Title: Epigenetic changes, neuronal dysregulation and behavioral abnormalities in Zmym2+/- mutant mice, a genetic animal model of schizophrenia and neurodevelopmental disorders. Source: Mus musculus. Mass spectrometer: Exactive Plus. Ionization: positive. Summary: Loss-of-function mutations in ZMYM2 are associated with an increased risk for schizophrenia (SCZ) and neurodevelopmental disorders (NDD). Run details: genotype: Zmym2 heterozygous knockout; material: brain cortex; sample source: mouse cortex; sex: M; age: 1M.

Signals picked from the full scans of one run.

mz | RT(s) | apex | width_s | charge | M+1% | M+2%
571.476 | 450 | 8.4e4 | 9 | - | - | -
824.696 | 450 | 8.0e4 | 3 | - | - | -
642.530 | 450 | 7.8e4 | 10 | - | - | -
525.415 | 450 | 7.3e4 | 8 | - | - | -
563.466 | 450 | 7.3e4 | 7 | - | - | -
822.564 | 450 | 7.3e4 | 5 | - | - | -
795.698 | 450 | 7.1e5 | 4 | 1 | 65 | -
539.467 | 450 | 2.3e5 | 8 | - | - | -
570.509 | 450 | 2.2e5 | 11 | - | - | -
552.196 | 450 | 1.3e5 | 3 | 1 | 58 | -
523.472 | 450 | 1.3e5 | 11 | - | - | -
477.429 | 450 | 1.2e5 | 5 | - | - | -
405.391 | 450 | 1.1e5 | 3 | - | - | -
423.346 | 450 | 9.3e4 | 9 | - | - | -
445.408 | 450 | 8.2e4 | 13 | - | - | -
376.342 | 450 | 3.4e5 | 7 | - | - | -
257.226 | 450 | 1.8e5 | 4 | - | - | -
259.242 | 450 | 1.2e5 | 3 | - | - | -
599.509 | 450 | 1.2e5 | 6 | - | - | -
483.441 | 450 | 1.2e5 | 6 | - | - | -
985.867 | 450 | 1.1e5 | 2 | 2 | 118 | -
495.404 | 450 | 1.1e5 | 7 | - | - | -
313.288 | 450 | 1.0e5 | 4 | - | - | -
627.538 | 450 | 9.5e4 | 10 | - | - | -
570.437 | 450 | 9.4e4 | 8 | - | - | -
421.367 | 450 | 9.1e4 | 13 | - | - | -
553.446 | 450 | 8.8e4 | 9 | - | - | -
655.570 | 450 | 8.2e4 | 12 | - | - | -
867.702 | 450 | 7.7e4 | 2 | - | - | -
821.695 | 450 | 3.9e5 | 5 | 1 | 63 | 40
243.210 | 450 | 2.5e5 | 4 | - | - | -
401.377 | 450 | 1.7e5 | 4 | - | - | -
393.336 | 450 | 1.1e5 | 10 | - | - | -
470.383 | 450 | 9.1e4 | 82 | - | - | -
593.513 | 450 | 8.7e4 | 10 | - | - | -
519.403 | 450 | 8.6e4 | 12 | - | - | -
454.424 | 450 | 8.5e4 | 9 | - | - | -
581.478 | 450 | 7.6e4 | 9 | - | - | -
696.541 | 450 | 7.6e4 | 12 | - | - | -
597.528 | 450 | 7.3e4 | 2 | - | - | -
453.350 | 451 | 3.4e5 | 5 | - | - | -
792.690 | 451 | 2.1e5 | 3 | 2 | 131 | -
776.580 | 451 | 1.9e5 | 6 | - | - | -
386.377 | 451 | 1.6e5 | 4 | - | - | -
370.330 | 451 | 1.4e5 | 4 | - | - | -
397.331 | 451 | 1.4e5 | 13 | - | - | -
528.426 | 451 | 1.3e5 | 10 | - | - | -
458.383 | 451 | 1.3e5 | 4 | - | - | -
383.315 | 451 | 1.2e5 | 11 | - | - | -
233.226 | 451 | 1.2e5 | 4 | - | - | -
820.698 | 451 | 1.1e5 | 5 | - | - | -
273.257 | 451 | 9.7e4 | 3 | - | - | -
551.467 | 451 | 9.7e4 | 9 | - | - | -
229.195 | 451 | 9.6e4 | 3 | - | - | -
423.383 | 451 | 9.5e4 | 7 | - | - | -
247.242 | 451 | 8.9e4 | 4 | - | - | -
496.444 | 451 | 8.6e4 | 7 | - | - | -
723.053 | 451 | 8.0e4 | 10 | - | - | -
558.473 | 451 | 7.2e4 | 10 | - | - | -
404.388 | 451 | 3.5e5 | 4 | - | - | -
387.362 | 451 | 2.8e5 | 4 | 1 | 35 | -
612.520 | 451 | 1.9e5 | 12 | 1 | 48 | -
287.273 | 451 | 1.1e5 | 3 | - | - | -
414.367 | 451 | 1.1e5 | 7 | - | - | -
557.496 | 451 | 9.8e4 | 8 | - | - | -
568.457 | 451 | 9.2e4 | 16 | - | - | -
512.467 | 451 | 1.6e5 | 13 | - | - | -
637.305 | 451 | 1.2e5 | 11 | - | - | -
343.284 | 451 | 1.1e5 | 9 | - | - | -
481.389 | 451 | 1.0e5 | 7 | - | - | -
986.870 | 451 | 9.5e4 | 3 | - | - | -
452.354 | 451 | 8.5e4 | 3 | - | - | -
623.524 | 451 | 8.4e4 | 6 | - | - | -
384.334 | 451 | 7.2e4 | 7 | - | - | -
537.451 | 451 | 1.2e5 | 10 | - | - | -
430.353 | 451 | 9.3e4 | 10 | - | - | -
353.305 | 451 | 9.1e4 | 12 | - | - | -
683.565 | 451 | 8.2e4 | 7 | - | - | -
526.411 | 451 | 7.8e4 | 11 | - | - | -
808.548 | 451 | 7.6e4 | 3 | - | - | -
724.572 | 451 | 7.6e4 | 11 | - | - | -
495.441 | 452 | 2.4e5 | 11 | - | - | -
511.436 | 452 | 1.8e5 | 7 | - | - | -
514.410 | 452 | 1.3e5 | 9 | - | - | -
374.326 | 452 | 8.5e4 | 9 | - | - | -
567.462 | 452 | 8.5e4 | 6 | - | - | -
777.583 | 452 | 8.5e4 | 5 | - | - | -
614.500 | 452 | 7.5e4 | 9 | - | - | -
656.509 | 452 | 7.2e4 | 7 | - | - | -
696.613 | 452 | 7.1e4 | 12 | - | - | -
509.457 | 452 | 2.9e5 | 9 | 1 | 31 | -
505.290 | 452 | 2.7e5 | 3 | - | - | -
469.388 | 452 | 1.7e5 | 7 | - | - | -
469.425 | 452 | 1.6e5 | 6 | - | - | -
413.326 | 452 | 1.0e5 | 6 | - | - | -
342.309 | 452 | 9.7e4 | 11 | - | - | -
628.514 | 452 | 9.3e4 | 7 | 1 | 51 | -
684.540 | 452 | 8.9e4 | 7 | - | - | -
666.567 | 452 | 8.4e4 | 13 | - | - | -
710.556 | 452 | 7.6e4 | 11 | - | - | -
637.540 | 452 | 7.5e4 | 5 | - | - | -
413.362 | 452 | 4.2e5 | 8 | - | - | -
385.346 | 452 | 2.0e5 | 7 | 1 | 30 | -
556.458 | 452 | 1.6e5 | 11 | - | - | -
416.373 | 452 | 1.6e5 | 9 | - | - | -
357.300 | 452 | 1.4e5 | 10 | - | - | -
280.102 | 452 | 1.2e5 | 7 | - | - | -
332.287 | 452 | 1.1e5 | 12 | - | - | -
500.394 | 452 | 1.0e5 | 10 | - | - | -
561.449 | 452 | 1.0e5 | 11 | - | - | -
463.414 | 452 | 9.6e4 | 8 | - | - | -
579.498 | 452 | 8.2e4 | 11 | - | - | -
542.477 | 453 | 2.6e5 | 9 | - | - | -
430.389 | 453 | 2.5e5 | 9 | 1 | 38 | -
383.331 | 453 | 2.2e5 | 8 | - | - | -
640.551 | 453 | 2.0e5 | 11 | - | - | -
582.509 | 453 | 1.5e5 | 14 | - | - | -
668.581 | 453 | 1.3e5 | 11 | - | - | -
584.453 | 453 | 1.0e5 | 8 | - | - | -
738.588 | 453 | 9.6e4 | 11 | - | - | -
680.582 | 453 | 9.0e4 | 14 | - | - | -
682.525 | 453 | 8.8e4 | 10 | - | - | -
616.478 | 453 | 8.6e4 | 7 | - | - | -
591.498 | 453 | 8.0e4 | 6 | - | - | -
377.344 | 453 | 7.3e4 | 11 | - | - | -
400.351 | 453 | 7.3e4 | 7 | - | - | -
500.431 | 453 | 1.5e5 | 10 | - | - | -
682.596 | 453 | 1.1e5 | 10 | - | - | -
526.483 | 453 | 1.1e5 | 17 | - | - | -
724.608 | 453 | 1.1e5 | 11 | 1 | 49 | -
523.436 | 453 | 1.0e5 | 10 | - | - | -
506.293 | 453 | 9.9e4 | 4 | - | - | -
722.553 | 453 | 9.4e4 | 9 | - | - | -
529.465 | 453 | 8.3e4 | 11 | - | - | -
766.619 | 453 | 8.0e4 | 10 | - | - | -
752.639 | 453 | 7.6e4 | 11 | - | - | -
698.556 | 453 | 7.2e4 | 9 | - | - | -
581.514 | 453 | 1.3e5 | 9 | - | - | -
369.300 | 453 | 1.1e5 | 11 | - | - | -
684.576 | 453 | 7.4e4 | 8 | - | - | -
395.315 | 453 | 7.3e4 | 11 | - | - | -
299.258 | 453 | 8.5e4 | 12 | - | - | -
598.540 | 454 | 8.2e4 | 16 | - | - | -
430.888 | 455 | 9.0e4 | 20 | - | - | -
553.390 | 455 | 4.7e5 | 6 | 1 | 35 | -
562.450 | 455 | 1.3e5 | 5 | - | - | -
918.988 | 455 | 1.3e5 | 5 | - | - | -
256.263 | 455 | 1.2e5 | 105 | - | - | -
642.210 | 455 | 1.2e5 | 4 | 1 | 53 | 43
442.404 | 456 | 9.9e4 | 3 | 1 | 45 | -
568.529 | 456 | 9.0e4 | 6 | - | - | -
521.382 | 456 | 9.9e4 | 9 | - | - | -
516.426 | 456 | 5.0e5 | 4 | 1 | 32 | -
940.467 | 456 | 1.0e5 | 5 | - | - | -
918.486 | 457 | 1.3e5 | 6 | 1 | 62 | -
355.284 | 457 | 1.0e5 | 14 | - | - | -
657.235 | 457 | 2.2e5 | 5 | - | - | -
530.441 | 457 | 8.2e4 | 10 | - | - | -
547.402 | 457 | 1.3e5 | 3 | - | - | -
940.969 | 457 | 1.0e5 | 6 | - | - | -
302.938 | 457 | 1.0e5 | 47 | - | - | -
453.430 | 457 | 1.0e5 | 8 | - | - | -
578.445 | 458 | 2.6e5 | 4 | 1 | 30 | -
444.405 | 458 | 2.6e5 | 13 | - | - | -
446.421 | 458 | 1.4e5 | 4 | 1 | 34 | -
226.951 | 458 | 1.0e5 | 48 | - | - | -
429.394 | 458 | 9.9e4 | 3 | - | - | -
451.376 | 458 | 3.2e5 | 4 | 1 | 28 | -
427.378 | 458 | 5.7e5 | 7 | 1 | 26 | -
449.360 | 458 | 2.7e5 | 5 | - | - | -
458.420 | 458 | 2.0e5 | 14 | 1 | 36 | -
288.922 | 458 | 1.0e5 | 48 | - | - | -
399.383 | 458 | 7.7e4 | 3 | - | - | -
243.942 | 458 | 7.6e4 | 45 | - | - | -
486.452 | 458 | 3.4e5 | 6 | 1 | 34 | -
491.407 | 458 | 2.0e5 | 6 | 1 | 38 | -
409.383 | 458 | 9.8e4 | 3 | - | - | -
456.404 | 459 | 1.5e5 | 26 | 1 | 40 | -
889.499 | 461 | 3.2e5 | 3 | 1 | 58 | 20
867.517 | 461 | 1.7e5 | 3 | 1 | 52 | 21
911.481 | 461 | 1.0e5 | 3 | - | - | -
849.507 | 461 | 7.9e4 | 3 | - | - | -
385.274 | 461 | 5.3e5 | 3 | 1 | 27 | -
425.267 | 462 | 7.2e4 | 3 | - | - | -
411.275 | 462 | 1.4e5 | 4 | - | - | -
337.272 | 462 | 7.2e4 | 47 | - | - | -
379.248 | 463 | 2.0e5 | 4 | 1 | 22 | -
640.587 | 463 | 1.1e5 | 4 | 1 | 53 | -
236.059 | 463 | 8.9e4 | 43 | - | - | -
652.515 | 464 | 3.2e5 | 5 | 1 | 51 | -
860.544 | 465 | 2.1e5 | 3 | 1 | 58 | -
360.324 | 466 | 3.0e5 | 43 | - | - | -
411.383 | 467 | 2.9e5 | 7 | 1 | 27 | -
433.365 | 467 | 9.2e4 | 9 | - | - | -
466.395 | 467 | 1.2e5 | 5 | - | - | -
397.368 | 468 | 2.4e5 | 5 | 1 | 24 | -
474.452 | 468 | 8.5e4 | 4 | - | - | -
759.930 | 468 | 7.8e4 | 3 | 2 | 70 | -
428.410 | 468 | 1.5e5 | 8 | 1 | 30 | -
368.389 | 469 | 1.5e5 | 3 | - | - | -
507.403 | 469 | 9.9e4 | 10 | 1 | 47 | -
675.544 | 470 | 1.8e5 | 4 | 1 | 47 | -
361.327 | 470 | 8.0e4 | 43 | - | - | -
444.420 | 472 | 1.5e5 | 5 | 1 | 33 | -
522.597 | 474 | 3.2e5 | 4 | 1 | 48 | 11
697.486 | 474 | 1.8e5 | 4 | 1 | 42 | -
442.301 | 474 | 3.5e5 | 44 | - | - | -
234.950 | 476 | 9.6e4 | 50 | - | - | -
500.468 | 476 | 1.4e5 | 13 | 1 | 36 | -
443.409 | 476 | 1.2e5 | 4 | - | - | -
385.235 | 477 | 2.2e5 | 44 | - | - | -
704.522 | 477 | 6.7e5 | 8 | 1 | 43 | 12
425.214 | 477 | 2.6e5 | 45 | - | - | -
460.436 | 477 | 1.8e5 | 4 | 1 | 33 | -
469.329 | 477 | 9.0e4 | 41 | - | - | -
654.379 | 477 | 8.7e4 | 39 | - | - | -
780.529 | 477 | 1.1e5 | 3 | 1 | 65 | -
726.504 | 477 | 7.6e4 | 4 | - | - | -
532.470 | 478 | 1.5e5 | 3 | - | - | -
919.493 | 478 | 5.7e5 | 4 | 2 | 102 | -
366.139 | 478 | 2.0e5 | 4 | 1 | 20 | -
963.456 | 478 | 1.3e5 | 4 | 2 | 104 | -
960.448 | 478 | 1.2e5 | 4 | 2 | 85 | -
783.928 | 478 | 1.1e5 | 4 | 2 | 81 | -
939.505 | 478 | 8.9e4 | 3 | 1 | 51 | -
794.919 | 478 | 8.8e4 | 5 | 2 | 89 | -
449.375 | 478 | 8.6e4 | 9 | - | - | -
772.937 | 478 | 4.2e5 | 5 | 2 | 92 | -
941.474 | 478 | 2.8e5 | 4 | 2 | 105 | -
413.266 | 478 | 2.2e5 | 47 | - | - | -
952.466 | 478 | 2.0e5 | 4 | 2 | 101 | -
949.458 | 478 | 1.3e5 | 3 | 2 | 82 | -
930.484 | 478 | 1.3e5 | 4 | 2 | 120 | -
274.092 | 478 | 1.1e5 | 4 | - | - | -
936.520 | 479 | 2.7e5 | 4 | 2 | 90 | -
938.466 | 479 | 9.3e4 | 4 | 2 | 84 | -
510.488 | 479 | 7.6e4 | 4 | 1 | 43 | -
928.007 | 479 | 1.7e5 | 4 | 2 | 76 | -
701.558 | 480 | 2.5e5 | 4 | 1 | 50 | -
721.585 | 480 | 1.8e5 | 4 | 1 | 46 | -
519.439 | 481 | 7.4e4 | 7 | 1 | 34 | -
430.378 | 481 | 1.4e5 | 4 | 1 | 43 | -
452.363 | 481 | 1.0e5 | 5 | - | - | -
479.407 | 482 | 1.8e5 | 9 | 1 | 32 | -
429.373 | 482 | 1.4e5 | 5 | - | - | -
692.522 | 483 | 2.7e5 | 3 | 1 | 41 | 16
728.522 | 483 | 1.2e5 | 5 | - | - | -
723.502 | 483 | 1.0e5 | 6 | - | - | -
800.519 | 484 | 1.2e5 | 4 | 1 | 48 | -
442.425 | 484 | 7.5e4 | 12 | - | - | -
902.494 | 485 | 3.6e5 | 4 | 1 | 57 | 18
924.476 | 485 | 1.9e5 | 4 | - | - | -
778.538 | 485 | 7.3e5 | 4 | 1 | 52 | 12
719.570 | 485 | 2.4e5 | 3 | 1 | 51 | 13
475.378 | 485 | 1.1e5 | 7 | 1 | 34 | -
738.550 | 485 | 7.7e4 | 5 | 1 | 56 | -
736.491 | 486 | 1.6e5 | 3 | 1 | 57 | -
925.479 | 486 | 1.1e5 | 4 | - | - | -
457.271 | 488 | 1.4e5 | 36 | - | - | -
726.587 | 488 | 1.3e5 | 4 | 1 | 42 | -
518.493 | 488 | 1.2e5 | 3 | - | - | -
856.512 | 488 | 6.2e5 | 4 | 1 | 61 | 17
536.504 | 488 | 3.0e5 | 4 | 1 | 38 | -
806.543 | 488 | 2.0e5 | 3 | 1 | 51 | 19
878.494 | 488 | 1.0e5 | 4 | 1 | 58 | -
776.232 | 489 | 1.4e5 | 3 | 1 | 71 | 62
549.413 | 489 | 1.0e5 | 6 | 1 | 40 | -
832.512 | 490 | 8.4e4 | 5 | 1 | 49 | -
924.559 | 490 | 7.1e4 | 3 | 1 | 54 | -
668.618 | 490 | 2.0e5 | 4 | 1 | 46 | 19
544.457 | 490 | 1.5e5 | 5 | 1 | 38 | -
786.506 | 490 | 8.4e4 | 3 | 1 | 51 | -
441.394 | 491 | 1.5e5 | 7 | - | - | -
900.560 | 491 | 9.7e4 | 3 | 1 | 56 | -
531.487 | 491 | 7.4e4 | 3 | - | - | -
680.546 | 492 | 1.6e5 | 5 | 1 | 62 | -
732.544 | 492 | 1.2e5 | 10 | - | - | -
509.504 | 492 | 3.4e5 | 4 | 1 | 35 | -
718.538 | 493 | 3.0e5 | 13 | 1 | 45 | -
882.528 | 493 | 4.7e5 | 4 | - | - | -
723.557 | 493 | 3.0e5 | 3 | 1 | 28 | -
700.572 | 493 | 1.8e5 | 4 | 1 | 46 | -
514.483 | 493 | 1.1e5 | 12 | - | - | -
722.554 | 494 | 6.2e5 | 4 | - | - | -
764.564 | 494 | 6.2e5 | 5 | 1 | 51 | -
252.045 | 494 | 3.0e5 | 41 | - | - | -
742.582 | 494 | 2.2e5 | 4 | 1 | 44 | -
310.237 | 494 | 1.5e5 | 155 | - | - | -
746.577 | 494 | 1.2e5 | 4 | - | - | -
477.391 | 495 | 8.9e4 | 7 | - | - | -
911.512 | 495 | 8.8e4 | 7 | - | - | -
554.514 | 495 | 8.4e4 | 9 | - | - | -
806.471 | 495 | 7.8e4 | 4 | - | - | -
785.491 | 495 | 7.4e4 | 6 | - | - | -
576.496 | 495 | 1.5e5 | 4 | 1 | 33 | -
455.409 | 495 | 1.2e5 | 6 | - | - | -
784.488 | 496 | 1.5e5 | 6 | - | - | -
270.977 | 496 | 1.2e5 | 45 | - | - | -
626.215 | 496 | 1.2e5 | 4 | 1 | 64 | 51
826.535 | 498 | 3.9e5 | 7 | 1 | 63 | -
790.491 | 498 | 1.1e5 | 3 | - | - | -
829.472 | 498 | 1.1e5 | 3 | - | - | -
421.335 | 498 | 1.2e5 | 30 | - | - | -
365.277 | 498 | 8.2e4 | 12 | - | - | -
807.478 | 498 | 7.3e4 | 4 | - | - | -
840.534 | 498 | 4.4e5 | 3 | 1 | 54 | -
623.503 | 498 | 4.2e5 | 3 | 1 | 37 | -
536.165 | 498 | 4.0e5 | 4 | 1 | 49 | 34
905.514 | 498 | 3.1e5 | 3 | 1 | 58 | -
807.421 | 498 | 2.7e5 | 3 | - | - | -
760.488 | 498 | 2.1e5 | 3 | 1 | 32 | -
775.951 | 498 | 1.6e5 | 3 | - | - | -
884.533 | 498 | 1.4e5 | 4 | - | - | -
927.496 | 498 | 1.3e5 | 4 | - | - | -
849.406 | 498 | 1.2e5 | 3 | 2 | 79 | -
850.457 | 498 | 1.1e5 | 4 | - | - | -
766.030 | 498 | 1.0e5 | 2 | - | - | -
725.513 | 498 | 9.6e4 | 2 | 2 | 57 | -
714.505 | 498 | 9.0e4 | 3 | 1 | 74 | -
744.493 | 499 | 6.6e5 | 3 | 1 | 37 | 14
784.936 | 499 | 5.4e5 | 3 | 2 | 92 | -
729.020 | 499 | 5.2e5 | 2 | 1 | 17 | -
692.918 | 499 | 2.4e5 | 3 | 2 | 81 | -
717.528 | 499 | 2.2e5 | 2 | 2 | 83 | -
764.592 | 499 | 2.0e5 | 3 | 1 | 56 | -
786.476 | 499 | 1.8e5 | 3 | - | - | -
859.504 | 499 | 1.7e5 | 2 | - | - | -
734.570 | 499 | 1.6e5 | 4 | - | - | -
881.486 | 499 | 9.1e4 | 2 | - | - | -
562.519 | 499 | 9.0e4 | 10 | - | - | -
846.901 | 499 | 8.0e4 | 3 | - | - | -
882.453 | 499 | 7.6e4 | 3 | - | - | -
835.908 | 499 | 7.2e4 | 3 | - | - | -
795.926 | 499 | 5.7e5 | 3 | 2 | 74 | -
792.917 | 499 | 2.5e5 | 2 | 1 | 50 | -
372.746 | 499 | 2.2e5 | 2 | 2 | 34 | -
881.578 | 499 | 2.0e5 | 4 | - | - | -
764.940 | 499 | 2.0e5 | 3 | 2 | 89 | -
887.512 | 499 | 2.0e5 | 6 | - | - | -
814.899 | 499 | 1.1e5 | 3 | 2 | 59 | -
804.411 | 499 | 9.6e4 | 3 | - | - | -
916.524 | 499 | 7.3e4 | 2 | - | - | -
782.463 | 499 | 1.3e5 | 4 | - | - | -
765.942 | 499 | 8.1e4 | 3 | - | - | -
765.527 | 499 | 7.5e4 | 3 | - | - | -
846.398 | 499 | 8.2e4 | 3 | - | - | -
735.574 | 499 | 8.2e4 | 6 | - | - | -
744.597 | 500 | 5.5e5 | 4 | 1 | 57 | 12
806.918 | 500 | 3.4e5 | 3 | 1 | 44 | -
766.578 | 500 | 2.2e5 | 4 | 1 | 42 | -
793.419 | 500 | 2.0e5 | 3 | 2 | 64 | -
985.527 | 500 | 1.8e5 | 3 | 1 | 64 | -
740.515 | 500 | 1.7e5 | 5 | - | - | -
880.484 | 500 | 1.3e5 | 3 | - | - | -
274.092 | 500 | 9.8e4 | 5 | - | - | -
554.425 | 500 | 9.6e4 | 3 | - | - | -
815.033 | 500 | 8.8e4 | 5 | - | - | -
610.541 | 500 | 7.1e4 | 9 | - | - | -
824.554 | 500 | 4.0e5 | 3 | 1 | 49 | -
858.501 | 500 | 3.5e5 | 3 | - | - | -
810.522 | 500 | 2.0e5 | 4 | 1 | 46 | -
803.911 | 500 | 1.3e5 | 3 | - | - | -
727.037 | 500 | 1.1e5 | 3 | 2 | 75 | -
776.580 | 500 | 9.3e4 | 5 | - | - | -
717.228 | 500 | 8.8e4 | 4 | 1 | 74 | -
584.502 | 500 | 7.6e4 | 3 | - | - | -
750.505 | 500 | 1.4e5 | 3 | - | - | -
888.515 | 500 | 9.9e4 | 7 | - | - | -
812.544 | 500 | 8.2e4 | 1 | - | - | -
816.508 | 500 | 8.0e4 | 4 | - | - | -
792.552 | 501 | 6.4e5 | 4 | 1 | 47 | 16
369.351 | 501 | 2.7e5 | 6 | 1 | 34 | -
868.519 | 501 | 1.5e5 | 4 | - | - | -
716.227 | 501 | 1.1e5 | 4 | - | - | -
852.476 | 501 | 9.0e4 | 5 | - | - | -
752.566 | 501 | 7.2e4 | 4 | - | - | -
830.495 | 501 | 2.7e5 | 5 | 1 | 63 | -
451.361 | 501 | 2.2e5 | 57 | - | - | -
553.423 | 501 | 2.1e5 | 5 | - | - | -
741.530 | 501 | 1.4e5 | 3 | 1 | 47 | -
870.522 | 501 | 9.8e4 | 3 | - | - | -
495.440 | 501 | 9.5e4 | 8 | - | - | -
580.493 | 501 | 7.5e4 | 5 | - | - | -
897.479 | 501 | 2.9e5 | 4 | 1 | 56 | 20
752.518 | 501 | 1.4e5 | 5 | 1 | 58 | -
506.456 | 501 | 1.1e5 | 3 | - | - | -
535.433 | 502 | 1.7e5 | 6 | - | - | -
575.503 | 502 | 8.8e4 | 5 | - | - | -
475.414 | 502 | 7.5e4 | 5 | - | - | -
731.541 | 502 | 4.4e5 | 4 | - | - | -
492.441 | 502 | 1.8e5 | 4 | 1 | 36 | -
988.473 | 502 | 1.7e5 | 4 | - | - | -
399.251 | 502 | 1.2e5 | 63 | - | - | -
965.465 | 502 | 1.2e5 | 3 | 1 | 48 | -
890.574 | 502 | 9.9e4 | 3 | - | - | -
900.486 | 502 | 7.9e4 | 3 | 2 | 60 | -
658.525 | 502 | 7.4e4 | 11 | - | - | -
579.444 | 502 | 7.3e4 | 3 | - | - | -
365.105 | 502 | 7.2e4 | 10 | - | - | -
639.495 | 502 | 1.5e5 | 5 | - | - | -
